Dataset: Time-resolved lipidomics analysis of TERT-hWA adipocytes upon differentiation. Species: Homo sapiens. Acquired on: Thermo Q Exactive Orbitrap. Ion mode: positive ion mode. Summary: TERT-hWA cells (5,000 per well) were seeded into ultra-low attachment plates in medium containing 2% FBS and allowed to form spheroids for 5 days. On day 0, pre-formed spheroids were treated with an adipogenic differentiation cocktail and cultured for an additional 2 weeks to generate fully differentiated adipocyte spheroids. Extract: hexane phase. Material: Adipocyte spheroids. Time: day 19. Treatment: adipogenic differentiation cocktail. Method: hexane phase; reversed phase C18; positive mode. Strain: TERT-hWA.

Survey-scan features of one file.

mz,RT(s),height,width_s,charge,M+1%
727.288,819,1.0e5,13,-,-
651.867,819,6.0e4,257,-,-
536.803,819,5.7e4,556,-,-
266.196,819,4.8e4,193,-,-
316.212,819,4.1e4,177,-,-
557.446,819,3.2e4,16,-,-
288.217,821,4.5e4,177,-,-
274.164,821,4.1e4,19,-,-
251.128,824,4.7e4,397,-,-
711.553,827,1.8e5,16,1,51
730.599,827,1.4e5,16,1,52
704.582,827,1.4e5,14,1,51
735.554,827,1.1e5,11,-,-
738.627,827,6.2e4,13,-,-
252.997,827,5.5e4,319,-,-
283.226,827,3.5e4,62,-,-
791.530,830,9.6e4,11,-,-
764.676,830,8.5e4,22,-,-
753.526,830,7.6e4,22,-,-
409.331,830,7.2e4,22,-,-
736.646,830,7.0e4,11,-,-
750.660,830,6.1e4,19,-,-
797.627,830,5.9e4,11,-,-
283.175,830,3.9e4,38,-,-
786.573,832,1.8e5,13,1,65
906.826,832,5.9e4,99,-,-
329.230,832,5.7e4,241,-,-
448.291,832,4.3e4,51,-,-
1049.800,835,2.6e5,22,-,-
863.486,835,2.4e5,11,-,-
771.611,835,1.9e5,27,1,67
659.568,835,1.9e5,14,-,-
853.452,835,1.6e5,11,-,-
695.600,835,1.3e5,38,-,-
785.466,835,1.1e5,11,-,-
744.501,835,1.1e5,11,-,-
828.810,835,1.0e5,483,-,-
659.447,835,9.4e4,16,-,-
734.629,835,9.2e4,41,-,-
794.687,835,8.0e4,13,-,-
